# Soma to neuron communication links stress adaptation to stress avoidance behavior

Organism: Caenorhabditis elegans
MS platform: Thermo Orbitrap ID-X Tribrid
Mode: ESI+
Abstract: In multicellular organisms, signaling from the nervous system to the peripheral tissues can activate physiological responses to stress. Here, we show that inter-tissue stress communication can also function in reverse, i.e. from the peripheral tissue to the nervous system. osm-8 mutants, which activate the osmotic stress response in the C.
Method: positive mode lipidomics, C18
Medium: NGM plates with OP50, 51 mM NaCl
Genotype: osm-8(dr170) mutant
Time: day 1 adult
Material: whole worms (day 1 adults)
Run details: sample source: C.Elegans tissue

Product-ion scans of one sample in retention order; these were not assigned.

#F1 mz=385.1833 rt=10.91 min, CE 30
88.112	999
95.085	689
97.065	817
109.066	598
123.041	928
234.281	690
264.267	585

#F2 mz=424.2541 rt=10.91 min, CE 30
71.885	910
277.692	858
317.977	999
342.183	911
353.049	847
372.716	819

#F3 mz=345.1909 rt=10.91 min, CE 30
59.060	999
156.183	554
168.013	506
325.318	556

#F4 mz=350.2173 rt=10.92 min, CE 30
60.924	867
61.541	914
71.546	817
89.406	999
213.638	980
273.225	894

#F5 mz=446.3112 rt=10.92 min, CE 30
59.060	352
88.112	999
102.128	353
123.079	398

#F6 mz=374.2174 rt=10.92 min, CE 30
56.494	585
59.060	540
66.160	546
88.112	999
102.528	500
133.433	531
137.324	514

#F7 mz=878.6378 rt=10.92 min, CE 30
108.886	81
184.073	999
253.021	62
268.138	64

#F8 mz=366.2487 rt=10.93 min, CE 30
50.052	694
52.979	856
58.941	788
62.092	843
64.891	663
77.924	792
96.906	696
104.882	656
111.887	706
115.131	795
170.958	734
233.181	824
236.953	669
252.985	890
279.843	653
285.843	774
288.742	888
313.329	769
315.790	724
316.157	829
320.220	725
348.090	999

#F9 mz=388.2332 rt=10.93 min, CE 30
88.112	999
143.541	190
185.337	240
242.858	194

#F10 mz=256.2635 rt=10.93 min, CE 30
74.291	144
75.041	140
86.364	156
121.423	168
150.108	177
256.264	999

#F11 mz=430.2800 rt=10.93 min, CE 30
88.112	999
102.127	337
235.983	348
296.772	329

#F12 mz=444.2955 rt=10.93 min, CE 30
88.112	999
102.127	302
305.340	275
311.928	284

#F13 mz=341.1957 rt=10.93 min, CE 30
60.887	910
76.925	999
116.846	937

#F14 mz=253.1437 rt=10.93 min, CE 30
55.919	875
79.047	999
96.659	878
104.524	963
135.752	919
153.284	959

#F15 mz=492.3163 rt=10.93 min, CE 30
59.060	999
75.235	673
88.112	745
88.143	632
102.127	844

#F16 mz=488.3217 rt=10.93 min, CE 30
88.112	999
99.044	340
113.061	335
187.840	303

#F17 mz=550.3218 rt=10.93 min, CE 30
97.064	834
99.044	999
181.926	713
231.156	752

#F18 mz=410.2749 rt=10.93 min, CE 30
54.859	960
75.242	861
77.185	999
201.443	972

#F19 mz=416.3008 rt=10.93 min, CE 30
88.112	999
102.128	352
170.808	331
261.982	302

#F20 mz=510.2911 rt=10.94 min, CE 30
54.541	699
59.060	999
76.216	722
204.399	748

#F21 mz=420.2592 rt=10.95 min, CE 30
50.509	832
87.739	897
96.317	820
97.948	754
100.579	999
331.122	834

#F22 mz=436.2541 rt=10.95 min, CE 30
50.055	68
71.086	99
81.084	71
131.858	72
149.023	999
167.034	177
241.935	61

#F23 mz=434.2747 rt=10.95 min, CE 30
59.060	579
88.112	999
89.080	440
97.065	758
99.045	489

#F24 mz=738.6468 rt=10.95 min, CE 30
86.096	37
111.930	19
184.073	999
410.732	20
594.470	27

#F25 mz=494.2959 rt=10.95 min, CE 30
58.916	921
118.138	886
386.254	901
463.045	999

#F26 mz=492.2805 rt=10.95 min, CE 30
88.112	642
101.060	465
102.128	999
137.057	667
307.110	523

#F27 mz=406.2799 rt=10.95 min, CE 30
77.995	698
88.111	999
97.065	938
102.127	657
121.940	781
172.920	672
205.162	619
226.175	721

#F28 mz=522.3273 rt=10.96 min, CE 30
62.999	597
73.737	634
79.775	645
250.253	999
298.285	619

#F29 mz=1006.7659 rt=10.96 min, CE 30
111.864	62
123.117	58
166.160	87
167.034	41
175.166	30
184.169	399
202.108	96
280.856	32
285.180	51
289.897	37
340.321	690
366.336	37
385.271	143
467.346	51
485.982	33
623.500	257
649.515	36
705.576	162
732.369	32
906.675	123
1006.767	999

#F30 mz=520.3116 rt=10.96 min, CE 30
75.080	370
88.112	999
170.848	338
325.127	330

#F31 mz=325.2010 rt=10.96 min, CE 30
123.081	988
163.114	792
238.751	999
247.734	834
298.814	908

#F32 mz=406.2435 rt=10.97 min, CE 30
88.112	999
98.190	526
113.060	541
294.821	499

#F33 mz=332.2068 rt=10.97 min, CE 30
67.476	999
98.513	990
110.166	833
113.059	880
169.085	855
271.425	889

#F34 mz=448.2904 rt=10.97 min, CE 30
59.060	334
60.115	206
64.878	181
66.498	194
88.112	999
117.243	203
142.450	210
190.840	214
235.628	200

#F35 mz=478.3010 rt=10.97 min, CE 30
54.091	131
59.060	198
69.895	114
88.112	999

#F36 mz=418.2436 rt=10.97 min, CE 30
54.012	235
88.112	999
123.081	324
198.044	241

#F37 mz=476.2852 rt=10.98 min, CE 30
84.032	335
88.112	999
88.119	283
101.944	335
102.127	365
133.977	314
194.235	333
211.781	370
364.948	453

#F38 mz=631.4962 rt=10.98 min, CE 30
77.012	36
77.954	38
418.251	122
474.313	999
474.395	55
475.317	80
530.377	864
531.375	65
546.992	45
586.439	580
587.445	51
604.262	43

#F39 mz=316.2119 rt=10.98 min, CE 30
56.895	470
80.884	624
88.112	703
111.044	721
239.127	472
316.214	999

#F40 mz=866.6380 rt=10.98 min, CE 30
184.073	999
268.991	31
382.237	31
446.063	40
467.270	34
808.580	48

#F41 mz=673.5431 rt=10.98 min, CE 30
77.906	16
88.112	999
89.115	22
140.069	17
188.836	16
461.674	20

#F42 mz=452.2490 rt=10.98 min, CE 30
88.112	426
89.060	999
99.044	598
104.117	420
133.086	676
239.151	481

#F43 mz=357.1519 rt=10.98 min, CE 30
58.252	769
65.866	798
75.413	838
79.804	823
83.955	882
165.031	854
213.525	828
225.497	869
248.618	999

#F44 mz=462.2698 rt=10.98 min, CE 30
52.947	507
88.112	999
99.044	622
184.857	620
197.154	564
393.675	546
420.218	490

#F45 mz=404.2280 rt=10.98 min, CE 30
88.112	999
97.065	558
99.044	432
170.869	330

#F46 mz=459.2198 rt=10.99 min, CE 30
59.060	999
65.265	431
69.393	447
70.660	447
71.598	446
77.237	410
88.112	528
116.694	402
123.382	408
171.371	458
187.646	509

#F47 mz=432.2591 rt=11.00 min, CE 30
54.569	225
66.941	221
79.855	240
88.112	999

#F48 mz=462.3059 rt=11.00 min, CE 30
59.060	531
88.112	999
102.127	337
360.697	363
376.116	370

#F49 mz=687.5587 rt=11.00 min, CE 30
102.128	999
104.974	26
241.200	32
468.268	29

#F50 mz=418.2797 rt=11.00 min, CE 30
59.060	602
65.922	465
88.112	999
122.986	399
123.080	563
182.154	406
203.026	529
206.174	422
401.072	485

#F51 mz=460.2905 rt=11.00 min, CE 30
59.060	424
88.112	604
102.127	480
103.057	339
119.086	661
159.066	999
193.953	350
238.821	393
383.315	849

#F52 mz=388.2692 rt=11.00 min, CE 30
64.148	228
88.112	999
165.772	231
194.486	200

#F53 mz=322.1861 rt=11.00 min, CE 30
64.969	999
72.008	906
99.043	953
168.079	885
288.024	913
306.054	838

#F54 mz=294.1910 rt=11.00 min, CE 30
53.975	952
69.000	999
159.974	777

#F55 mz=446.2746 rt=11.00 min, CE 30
54.415	184
88.112	999
188.330	197
441.566	209

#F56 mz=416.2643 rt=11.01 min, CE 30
61.353	341
88.112	999
290.780	343

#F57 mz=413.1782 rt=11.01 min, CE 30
97.076	466
123.095	512
226.269	506
301.142	999
333.331	445
383.733	448

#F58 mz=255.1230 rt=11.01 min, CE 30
68.998	700
94.130	630
98.905	717
195.138	999
240.930	718

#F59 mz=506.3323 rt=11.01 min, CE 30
55.089	325
64.744	307
88.112	999
137.556	324
157.627	297
441.819	351

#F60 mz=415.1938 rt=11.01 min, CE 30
50.506	324
64.322	317
84.802	308
116.793	341
119.085	999
195.578	298
231.435	275

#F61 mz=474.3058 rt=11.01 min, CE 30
59.061	899
88.112	999
188.948	480
218.783	479
362.190	512
418.252	707

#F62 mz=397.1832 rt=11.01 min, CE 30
66.326	886
76.374	974
101.968	859
229.223	999

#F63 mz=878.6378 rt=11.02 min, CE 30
114.131	12
125.000	14
184.073	999
185.078	13
393.464	10
820.584	70
